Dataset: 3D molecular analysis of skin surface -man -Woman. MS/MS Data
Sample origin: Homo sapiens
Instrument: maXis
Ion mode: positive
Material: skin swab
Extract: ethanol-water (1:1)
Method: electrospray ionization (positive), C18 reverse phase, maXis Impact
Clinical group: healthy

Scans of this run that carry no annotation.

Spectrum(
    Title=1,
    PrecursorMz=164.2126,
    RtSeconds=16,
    msms={120.0413: 1000, 145.0411: 988, 106.0840: 823, 156.0871: 747, 123.0777: 658, 144.8140: 658, 110.1081: 620, 129.0637: 620, 149.0134: 595, 147.0449: 557, 162.1653: 519, 112.1283: 468, 109.0603: 380}
)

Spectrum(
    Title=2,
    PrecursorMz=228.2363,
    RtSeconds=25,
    msms={145.9266: 1000, 113.9608: 686, 115.0850: 539, 123.0478: 510, 187.1064: 510, 115.9405: 471, 138.1234: 451, 167.0654: 441, 209.1483: 441, 210.9651: 432, 186.9622: 422, 191.1425: 422, 166.1198: 402, 114.9570: 392, 128.9505: 392, 146.9885: 392, 169.0511: 392, 120.0774: 373, 121.0825: 363, 181.0460: 363, 152.9435: 353, 188.0221: 353}
)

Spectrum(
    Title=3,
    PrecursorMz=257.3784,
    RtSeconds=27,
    msms={239.1464: 1000, 143.1208: 510, 241.1832: 490, 157.0806: 481, 215.0190: 472, 243.1370: 472, 131.0103: 453, 242.1545: 434, 255.0795: 406, 238.2104: 340, 240.1460: 340, 111.0777: 283, 85.0276: 274, 183.9572: 217, 255.8332: 198}
)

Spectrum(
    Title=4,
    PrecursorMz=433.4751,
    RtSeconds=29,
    msms={228.1180: 1000, 140.9250: 332, 316.0406: 270, 339.3490: 259, 229.0894: 253, 229.1346: 242, 243.9910: 230, 144.0435: 225, 281.1964: 219, 219.0584: 214, 336.8976: 191, 391.2151: 185, 415.2704: 180, 149.0073: 174, 268.0929: 174, 306.1232: 174, 303.1295: 152, 411.2537: 112, 233.0547: 101, 303.2508: 101, 393.0789: 101, 230.0451: 90}
)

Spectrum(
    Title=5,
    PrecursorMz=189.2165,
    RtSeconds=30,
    msms={132.1017: 1000, 143.1174: 882, 161.0833: 529, 171.0621: 500, 157.0232: 470, 171.9846: 451, 98.9843: 431, 97.9714: 402, 142.0371: 402, 145.9290: 402, 110.9750: 392, 167.9831: 392, 170.0772: 373, 175.0907: 353, 130.9670: 343, 142.9732: 304, 134.0914: 255, 114.9741: 235, 103.9485: 98}
)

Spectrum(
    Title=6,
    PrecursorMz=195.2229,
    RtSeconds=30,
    msms={138.0228: 1000, 154.9866: 942, 192.9790: 884, 76.8862: 808, 151.0936: 789, 125.9516: 769, 130.9874: 654, 171.0437: 404}
)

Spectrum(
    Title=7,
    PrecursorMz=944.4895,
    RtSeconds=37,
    msms={744.4578: 1000, 806.6573: 873, 490.9044: 837, 517.9119: 818, 762.6464: 746, 519.7157: 727, 361.8912: 709, 730.9200: 691, 578.2421: 491, 295.9906: 473, 648.9673: 473, 585.7593: 455, 449.3628: 346, 813.7433: 291, 807.7490: 182, 226.1475: 109}
)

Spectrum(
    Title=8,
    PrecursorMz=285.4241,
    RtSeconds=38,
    msms={163.9827: 1000, 169.9007: 898, 131.0057: 878, 283.1282: 837, 153.1527: 776, 247.2371: 776, 197.1252: 694, 213.1789: 694, 203.0525: 673, 243.2207: 653, 209.0792: 551, 145.1129: 388}
)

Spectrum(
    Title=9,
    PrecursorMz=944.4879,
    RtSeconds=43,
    msms={693.3817: 1000, 180.0755: 905, 458.8864: 841, 354.3828: 651, 647.8578: 651, 157.0806: 635, 631.8024: 619, 300.1542: 524, 504.1614: 492, 854.1880: 476, 913.2905: 460, 812.5008: 381, 769.8068: 333, 330.9311: 286, 810.0411: 159, 811.3725: 143, 774.0858: 95, 916.9683: 95}
)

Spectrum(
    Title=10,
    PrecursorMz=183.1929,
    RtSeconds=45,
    msms={181.0714: 1000, 139.9818: 500, 143.9600: 391, 144.0101: 383, 167.0779: 359, 97.9674: 352, 141.9571: 312, 159.9792: 195, 97.9812: 164, 166.0891: 133, 142.8638: 94, 158.8537: 78}
)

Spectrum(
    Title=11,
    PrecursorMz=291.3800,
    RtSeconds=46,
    msms={160.1308: 1000, 211.0201: 413, 208.9355: 355, 160.0586: 341, 120.0775: 333, 289.1362: 333, 144.9572: 319, 142.1204: 312, 273.0120: 304, 147.0392: 283, 273.2198: 283, 277.1206: 283, 257.1270: 254, 161.1364: 246, 209.0904: 246, 272.1185: 203, 132.0486: 138, 263.7644: 109}
)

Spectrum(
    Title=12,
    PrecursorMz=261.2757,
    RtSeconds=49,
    msms={212.9959: 1000, 132.0965: 976, 225.0744: 954, 217.8789: 907, 242.0058: 907, 174.9932: 861, 176.9993: 837, 205.0336: 790, 259.1281: 744, 130.9943: 674, 149.0097: 628, 190.9225: 628, 258.2480: 488, 206.1034: 442, 244.0406: 418}
)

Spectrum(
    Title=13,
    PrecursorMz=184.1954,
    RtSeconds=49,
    msms={141.9572: 1000, 113.9607: 585, 182.0916: 363, 97.9812: 341, 125.9852: 341, 165.0904: 304, 137.0288: 296, 145.9241: 296, 116.9238: 274, 142.0515: 222, 143.9622: 215, 159.9665: 200}
)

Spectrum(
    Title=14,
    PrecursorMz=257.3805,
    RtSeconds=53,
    msms={153.1282: 1000, 219.2264: 946, 239.1516: 946, 236.9316: 893, 124.9734: 839, 219.1351: 839, 237.2196: 803, 107.0817: 750, 188.0440: 732, 214.9316: 678, 242.0122: 661, 128.9822: 625, 154.0998: 625, 195.0662: 571, 240.9516: 500, 155.9132: 268}
)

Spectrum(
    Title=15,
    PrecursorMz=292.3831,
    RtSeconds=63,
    msms={160.1329: 1000, 257.1270: 680, 227.0791: 603, 214.9986: 590, 273.2165: 513, 161.1389: 500, 184.1111: 474, 160.9445: 449, 274.2068: 449, 117.9329: 410, 273.0158: 410, 101.0158: 397, 290.0844: 346, 232.9090: 308, 89.0387: 244, 159.8861: 77}
)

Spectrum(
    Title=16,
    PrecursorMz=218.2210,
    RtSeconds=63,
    msms={130.9989: 1000, 179.0517: 572, 209.1311: 491, 181.0889: 464, 134.1191: 391, 100.9878: 318, 174.9828: 318, 97.0656: 264, 97.0303: 209}
)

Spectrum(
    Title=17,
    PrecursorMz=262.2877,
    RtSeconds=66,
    msms={132.1113: 1000, 215.0567: 983, 215.9242: 933, 159.0918: 700, 203.0807: 650, 188.0683: 567, 109.0528: 550, 256.7551: 83}
)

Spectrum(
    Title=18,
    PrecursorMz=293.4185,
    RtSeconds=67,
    msms={160.1328: 1000, 235.0697: 350, 127.0975: 337, 163.9902: 325, 136.0754: 274, 139.1307: 255, 212.9579: 242, 273.2155: 242, 252.1070: 229, 205.0362: 217, 291.1151: 204, 223.0430: 197, 84.0013: 191, 238.7417: 191, 291.1728: 172, 142.1178: 108, 147.9428: 108, 254.3139: 38}
)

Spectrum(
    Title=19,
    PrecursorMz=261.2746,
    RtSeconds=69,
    msms={232.1775: 1000, 130.0872: 717, 200.8948: 700, 243.0313: 700, 201.0697: 667, 130.0441: 617, 259.1472: 617, 176.9411: 550, 123.0632: 417, 244.0188: 150}
)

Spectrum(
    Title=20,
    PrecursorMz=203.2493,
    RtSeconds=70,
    msms={188.0687: 1000, 144.0779: 653, 146.0596: 529, 143.9789: 479, 181.1343: 438, 170.0578: 430, 128.9482: 413, 159.0887: 413, 186.9579: 413, 139.9981: 355, 118.0737: 339, 119.9379: 339, 167.0648: 322, 143.0659: 314, 118.0624: 289, 118.0694: 273, 114.9548: 107, 189.0082: 99, 188.0929: 66}
)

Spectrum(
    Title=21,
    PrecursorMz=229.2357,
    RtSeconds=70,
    msms={183.1122: 1000, 116.0741: 362, 114.0862: 319, 141.9568: 313, 107.0858: 307, 126.0992: 294, 128.9821: 294, 144.9955: 294, 199.0014: 294, 105.0102: 288, 113.9608: 288, 132.1012: 276, 177.1186: 276, 115.9598: 270, 185.9895: 270, 190.9646: 264, 211.1039: 264, 126.9676: 258, 209.0822: 258, 211.9808: 258, 97.9694: 251, 163.9420: 251}
)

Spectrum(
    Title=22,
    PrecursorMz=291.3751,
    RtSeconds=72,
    msms={142.1252: 1000, 160.0673: 693, 105.0021: 626, 116.1077: 613, 207.0903: 600, 160.1313: 586, 144.0997: 573, 258.1939: 560, 289.1296: 547, 102.0906: 533, 231.1058: 520, 250.9777: 427, 273.2137: 427, 289.2115: 413, 139.0206: 360}
)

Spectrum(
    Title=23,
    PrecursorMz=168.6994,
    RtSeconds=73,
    msms={149.9663: 1000, 110.9708: 389, 151.0925: 389, 152.0908: 378, 84.9029: 333, 145.0195: 311}
)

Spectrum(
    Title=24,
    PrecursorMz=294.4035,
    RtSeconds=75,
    msms={160.1317: 1000, 141.1116: 253, 230.0994: 242, 115.0979: 217, 142.1180: 217, 277.1138: 217, 183.0999: 201, 235.0546: 191, 226.8691: 186, 292.1994: 180, 209.1540: 175, 221.0359: 175, 221.1158: 175, 218.8787: 170, 143.0113: 160, 251.1256: 124, 251.0468: 93, 291.9376: 67, 115.0477: 26}
)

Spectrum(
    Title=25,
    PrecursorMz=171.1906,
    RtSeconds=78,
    msms={113.9609: 1000, 128.9574: 823, 129.0094: 774, 130.0261: 742, 90.0876: 693, 122.0171: 677, 128.0214: 629, 152.9608: 613, 130.9671: 581, 130.0034: 548}
)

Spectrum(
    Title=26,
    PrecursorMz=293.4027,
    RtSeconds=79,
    msms={160.1301: 1000, 161.1355: 736, 273.2092: 680, 277.2101: 680, 248.9391: 472, 248.0640: 440, 100.0980: 400, 142.1275: 368, 291.2242: 344, 182.0757: 328, 224.8776: 328, 230.9454: 328, 244.9368: 328, 208.9815: 304, 157.0881: 296, 183.0947: 280, 151.9338: 272, 245.0957: 264, 223.1830: 80}
)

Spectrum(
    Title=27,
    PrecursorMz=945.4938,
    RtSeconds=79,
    msms={814.4020: 1000, 684.8832: 803, 150.9715: 785, 753.8525: 785, 822.9019: 768, 844.3361: 732, 587.8224: 714, 507.8048: 697, 760.7794: 660, 715.8179: 625, 612.9446: 607, 796.8603: 428, 942.7550: 428, 755.3776: 375, 847.9595: 375, 844.4749: 322, 587.0170: 214, 825.8842: 214, 843.2900: 214, 747.4088: 125, 444.3617: 107, 80.0498: 89}
)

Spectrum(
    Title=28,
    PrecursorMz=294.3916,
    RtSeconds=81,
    msms={160.1312: 1000, 183.1053: 236, 161.1313: 205, 143.1040: 200, 141.1143: 182, 152.1055: 173, 138.1351: 150, 233.0607: 141, 247.0995: 136, 274.2132: 136, 161.1473: 132, 103.0194: 114, 284.0798: 68, 235.0424: 59, 207.2361: 27, 78.9808: 23, 187.9852: 23, 252.0961: 23}
)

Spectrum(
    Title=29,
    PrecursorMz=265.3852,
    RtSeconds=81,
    msms={263.1958: 1000, 174.9905: 872, 225.9260: 473, 166.9851: 436, 245.0020: 418, 219.1231: 382, 109.0778: 182}
)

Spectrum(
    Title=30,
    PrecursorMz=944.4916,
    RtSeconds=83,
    msms={136.0664: 1000, 847.9769: 980, 115.0360: 880, 728.8452: 800, 781.4942: 800, 315.9241: 780, 628.9398: 780, 716.9577: 760, 816.7773: 700, 868.8062: 700, 415.8669: 660, 753.7870: 660, 782.7128: 660, 619.8906: 560, 668.5577: 560, 787.9489: 540, 829.3875: 520, 745.0226: 500, 681.4507: 480, 717.5759: 460, 889.0634: 440, 928.6646: 400}
)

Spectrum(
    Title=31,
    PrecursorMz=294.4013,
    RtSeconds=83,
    msms={161.1339: 1000, 160.1346: 871, 255.9797: 527, 273.1403: 527, 117.9589: 516, 205.0736: 484, 247.1184: 473, 237.0450: 387, 265.1623: 333, 261.7486: 226, 176.9730: 64}
)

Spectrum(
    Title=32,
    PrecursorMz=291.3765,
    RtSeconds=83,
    msms={160.1302: 1000, 289.1532: 593, 112.1119: 582, 161.1396: 570, 189.0166: 546, 151.0326: 500, 140.1030: 477, 146.1166: 477, 123.0402: 465, 154.0331: 453, 230.8880: 453, 114.0883: 442, 225.9711: 430, 245.0303: 407, 144.1009: 395, 135.1164: 384, 139.0394: 384, 226.1266: 372, 166.9750: 337, 234.1496: 326, 150.1365: 314, 189.0440: 314}
)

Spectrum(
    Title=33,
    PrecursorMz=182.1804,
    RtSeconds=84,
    msms={141.9561: 1000, 97.9675: 976, 163.0770: 663, 139.9613: 614, 95.9728: 590, 118.9507: 590, 119.0853: 542, 115.0531: 518, 145.9315: 434, 159.9697: 410, 163.0033: 410, 112.9668: 373, 142.9566: 349, 113.9630: 313, 165.2005: 289, 152.0369: 265, 123.0434: 241, 142.0730: 241, 161.8748: 96}
)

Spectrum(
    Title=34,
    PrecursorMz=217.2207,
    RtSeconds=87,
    msms={186.9297: 1000, 178.0068: 882, 176.9809: 678, 118.9637: 661, 197.9727: 644, 199.0829: 593, 215.0884: 525, 178.9931: 475, 215.0482: 441, 140.9061: 390}
)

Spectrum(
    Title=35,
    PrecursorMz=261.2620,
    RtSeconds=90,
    msms={243.0224: 1000, 130.0647: 909, 214.0894: 818, 180.9953: 782, 209.1168: 782, 174.9879: 727, 241.1957: 691, 199.0886: 673, 223.0434: 636, 169.0125: 618, 236.0963: 600, 109.0634: 582, 208.1626: 400, 217.1250: 345}
)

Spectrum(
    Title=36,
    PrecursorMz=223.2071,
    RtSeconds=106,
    msms={141.9552: 1000, 221.0362: 508, 174.0130: 483, 157.9697: 408, 131.0036: 392, 175.8077: 392, 169.0513: 383, 185.0844: 367, 113.9609: 358, 165.9636: 350, 138.9691: 325, 130.0579: 317, 111.9688: 300, 207.0503: 292, 175.1224: 275, 207.9790: 275, 182.9817: 267, 205.1279: 250, 207.9560: 208, 159.9692: 200, 183.9789: 167}
)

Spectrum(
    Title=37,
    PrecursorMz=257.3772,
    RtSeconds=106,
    msms={215.1768: 1000, 221.0628: 983, 211.0405: 965, 188.8554: 793, 247.3000: 793, 166.9751: 776, 163.1508: 758, 219.9695: 758, 131.0104: 690, 186.9243: 690, 239.1605: 690, 98.1074: 672, 195.0969: 655, 238.2291: 638, 216.2054: 620, 239.0344: 483, 242.1392: 397, 192.1371: 190}
)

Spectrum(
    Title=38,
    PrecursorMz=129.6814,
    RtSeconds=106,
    msms={103.9547: 1000, 113.9609: 946, 120.0209: 514}
)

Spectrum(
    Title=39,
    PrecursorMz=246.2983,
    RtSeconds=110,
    msms={151.0057: 1000, 100.9938: 935, 182.9493: 885, 207.1360: 836, 227.1331: 770, 164.0083: 754, 187.0951: 705, 228.9841: 689, 204.9244: 672, 226.0278: 672, 183.9923: 656, 158.0522: 607, 173.0090: 607, 182.0515: 590, 195.1134: 574, 175.0196: 557, 180.0996: 541, 116.1055: 525, 185.1006: 410, 230.9242: 393, 161.8368: 344, 229.9908: 295}
)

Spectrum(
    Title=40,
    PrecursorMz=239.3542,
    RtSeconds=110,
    msms={221.0301: 1000, 122.9485: 520, 132.9602: 470, 202.0869: 440, 210.9854: 410, 223.2008: 410, 237.1491: 310, 193.0317: 250}
)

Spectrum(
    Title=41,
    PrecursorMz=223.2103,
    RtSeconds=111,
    msms={207.1531: 1000, 179.1794: 900, 141.0053: 883, 114.9528: 867, 182.9685: 834, 201.0444: 816, 169.0252: 783, 141.9569: 767, 205.0887: 750, 97.9681: 700, 183.0300: 667, 221.0271: 600, 128.1429: 583, 221.0774: 583, 180.1315: 567, 195.1356: 550, 207.0615: 550, 134.9984: 500, 111.9834: 467, 119.0440: 300, 203.1773: 300}
)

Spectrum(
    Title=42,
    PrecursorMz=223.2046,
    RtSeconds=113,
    msms={141.9562: 1000, 157.9696: 590, 97.9694: 566, 129.9693: 494, 221.0656: 494, 188.8798: 482, 182.9571: 470, 204.0093: 446, 221.1100: 446, 161.1111: 434, 96.9359: 409, 141.1802: 409, 143.9504: 385, 182.9787: 385, 109.0633: 349, 136.9451: 349, 221.1514: 313, 159.9641: 253, 172.0681: 241, 165.9968: 133, 204.9169: 84, 158.0747: 72}
)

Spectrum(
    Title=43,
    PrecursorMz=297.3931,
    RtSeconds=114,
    msms={257.2417: 1000, 166.0872: 683, 295.6791: 567, 295.1332: 533, 244.7905: 475, 256.9324: 458, 279.2279: 450, 238.0262: 433, 238.9850: 400, 239.2311: 400, 240.2447: 392, 146.9717: 333, 235.0913: 333, 237.1092: 325, 242.9757: 267, 158.9214: 250}
)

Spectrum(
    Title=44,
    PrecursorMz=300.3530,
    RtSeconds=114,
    msms={257.2483: 1000, 177.9086: 522, 211.0230: 522, 250.8011: 511, 275.2509: 511, 280.0098: 478, 258.9041: 467, 247.0965: 444, 283.1689: 433, 195.0800: 378, 242.9726: 378, 258.2481: 378, 130.9989: 355, 264.9647: 333, 223.0106: 289, 261.0826: 233, 264.9873: 167}
)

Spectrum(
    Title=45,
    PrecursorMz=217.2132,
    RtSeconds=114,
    msms={105.0714: 1000, 177.0048: 1000, 145.0818: 926, 130.0623: 907, 170.9763: 889, 144.0798: 852, 187.9458: 815, 183.1009: 685, 197.1476: 648, 138.9315: 518, 173.0771: 352, 183.1593: 241, 193.0206: 111}
)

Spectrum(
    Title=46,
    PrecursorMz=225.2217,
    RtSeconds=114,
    msms={223.0887: 1000, 215.8748: 823, 127.9628: 809, 123.0854: 764, 142.9685: 750, 111.9877: 721, 141.9331: 721, 123.0390: 691, 199.9289: 691, 161.0430: 662, 113.9608: 632, 141.9497: 529, 184.9869: 529, 191.1784: 515, 185.9841: 500, 184.1327: 471, 97.9694: 441, 183.0193: 412, 160.9849: 176, 186.0683: 132}
)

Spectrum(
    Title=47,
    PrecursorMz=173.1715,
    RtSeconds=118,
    msms={112.0256: 1000, 171.0986: 852, 130.9648: 803, 157.1330: 705, 148.1246: 688, 110.9604: 655, 154.9680: 655, 132.0007: 541, 148.0956: 508}
)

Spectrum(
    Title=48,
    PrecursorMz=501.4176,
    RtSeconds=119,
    msms={184.0572: 1000, 317.0073: 938, 142.0707: 917, 334.0478: 833, 468.7167: 833, 389.0224: 771, 396.0712: 750, 121.0826: 729, 445.2850: 729, 329.8353: 688, 157.9047: 646, 160.0551: 646, 337.0074: 646, 244.0844: 584, 416.1794: 479, 320.2074: 458, 244.8622: 438, 376.8354: 438, 413.2538: 438, 181.0836: 208, 407.8513: 208, 288.0715: 188}
)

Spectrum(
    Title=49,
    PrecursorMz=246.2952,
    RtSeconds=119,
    msms={174.0313: 1000, 171.1246: 833, 177.0606: 833, 165.0343: 818, 218.0642: 818, 189.0577: 803, 121.0651: 758, 111.1156: 682, 180.1317: 667, 226.0220: 667, 209.1082: 652, 199.1756: 636, 187.0975: 621, 199.0549: 576, 225.0568: 470, 190.0878: 439, 188.0932: 227}
)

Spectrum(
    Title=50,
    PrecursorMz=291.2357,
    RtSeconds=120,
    msms={139.0375: 1000, 123.0436: 743, 165.0506: 527, 160.1321: 520, 273.2162: 290, 140.0407: 267, 147.0417: 247, 207.0627: 230, 205.1448: 177, 179.0703: 167, 202.0303: 160, 127.0976: 157, 119.0483: 153, 163.0312: 153, 176.0583: 150, 196.9493: 150, 173.1268: 147, 273.0645: 147, 171.0728: 143, 288.0848: 143, 145.0458: 140, 142.1227: 137}
)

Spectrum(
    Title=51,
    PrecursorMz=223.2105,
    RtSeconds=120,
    msms={141.9516: 1000, 129.0092: 907, 212.2039: 907, 167.9044: 838, 195.1189: 838, 161.0303: 814, 212.0271: 791, 179.9874: 745, 207.0873: 442, 187.8530: 140}
)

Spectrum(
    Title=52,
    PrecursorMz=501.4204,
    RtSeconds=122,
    msms={442.2501: 1000, 102.0544: 912, 464.1484: 860, 137.0615: 631, 323.0978: 631, 354.2592: 631, 389.2380: 614, 499.1298: 614, 225.1074: 561, 489.4506: 509, 130.9989: 491, 267.8584: 491, 253.0054: 316, 415.2705: 316, 348.0955: 105, 403.3869: 105}
)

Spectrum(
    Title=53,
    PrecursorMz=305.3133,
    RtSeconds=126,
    msms={137.0594: 1000, 122.0380: 492, 232.0687: 425, 288.8251: 395, 157.9722: 351, 241.0752: 328, 130.9625: 321, 268.0833: 313, 129.0997: 306, 155.0300: 306, 259.0579: 306, 264.1492: 284, 138.0651: 276, 161.7964: 269, 166.0789: 269, 190.2168: 269, 139.0629: 261, 116.9562: 254, 226.1416: 254, 189.0768: 216, 182.0838: 187}
)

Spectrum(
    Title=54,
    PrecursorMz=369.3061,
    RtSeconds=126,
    msms={357.1903: 1000, 214.0166: 879, 149.0050: 862, 110.0672: 827, 315.1183: 810, 211.1271: 793, 246.0499: 776, 163.0745: 759, 323.1659: 724, 320.1646: 707, 283.3193: 690, 311.0343: 690, 326.0482: 690, 262.2833: 672, 311.0623: 672, 343.1462: 655, 306.9525: 638, 189.0385: 552, 327.0981: 552, 328.3265: 535, 263.0121: 448, 112.9880: 431}
)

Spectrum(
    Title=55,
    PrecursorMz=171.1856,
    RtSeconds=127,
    msms={159.9413: 1000, 150.0121: 981, 151.0790: 906, 169.0465: 868, 93.9563: 736, 128.9798: 698}
)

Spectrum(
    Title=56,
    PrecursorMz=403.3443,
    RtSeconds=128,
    msms={343.1085: 1000, 201.1232: 811, 387.0779: 608, 195.0577: 487, 318.9940: 473, 329.0441: 473, 313.9535: 446, 272.9330: 432, 375.0372: 432, 359.0690: 392, 197.2174: 378, 330.2579: 270, 331.3291: 270, 113.1090: 189, 132.0417: 189, 89.0631: 81, 224.1634: 68}
)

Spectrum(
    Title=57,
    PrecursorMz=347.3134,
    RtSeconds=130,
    msms={185.0784: 1000, 153.0538: 459, 125.0584: 417, 345.1061: 237, 127.0506: 226, 99.0160: 219, 181.0970: 177, 259.0578: 177, 154.0589: 173, 200.1850: 173, 268.0148: 173, 140.0430: 170, 141.0621: 170, 160.1856: 166, 166.0558: 166, 299.0177: 166, 186.0796: 159, 331.2605: 159, 309.8037: 152, 329.2428: 152, 137.0476: 148, 276.0848: 145}
)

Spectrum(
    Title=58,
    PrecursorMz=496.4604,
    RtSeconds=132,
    msms={185.0797: 1000, 97.0263: 642, 317.1089: 642, 345.1540: 579, 180.9925: 547, 292.9210: 495, 228.0906: 474, 137.0581: 463, 249.0175: 463, 450.4854: 463, 184.0732: 442, 253.1415: 442, 150.0048: 432, 281.1063: 432, 123.0412: 421, 300.1127: 421, 154.0602: 389, 181.8904: 389, 227.0850: 389, 153.0518: 379, 379.9665: 379, 209.0850: 368}
)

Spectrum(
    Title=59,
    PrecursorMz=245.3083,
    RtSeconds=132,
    msms={243.1233: 1000, 226.0757: 667, 183.1080: 632, 191.0766: 609, 100.0761: 563, 211.1270: 563, 141.0171: 529, 227.9524: 517, 207.1331: 483, 228.9599: 460, 225.1402: 448, 241.0750: 437, 152.9263: 425, 229.7977: 414, 204.0604: 402, 235.9922: 402, 225.1850: 391, 227.0131: 368, 243.2301: 368, 177.0471: 356, 221.9747: 311, 228.2259: 218}
)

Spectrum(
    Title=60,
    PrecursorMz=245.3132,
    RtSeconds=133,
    msms={203.0468: 1000, 238.0936: 966, 211.0517: 845, 142.9779: 810, 213.9523: 741, 178.9344: 707, 174.9352: 690, 199.1810: 690, 236.9896: 690, 218.0816: 672, 226.1144: 603, 197.1111: 569, 206.1462: 552, 160.0344: 535, 227.1508: 535, 186.0735: 500, 185.1194: 483, 114.9932: 448, 209.9259: 414, 211.9053: 293, 137.0381: 224, 143.1112: 86}
)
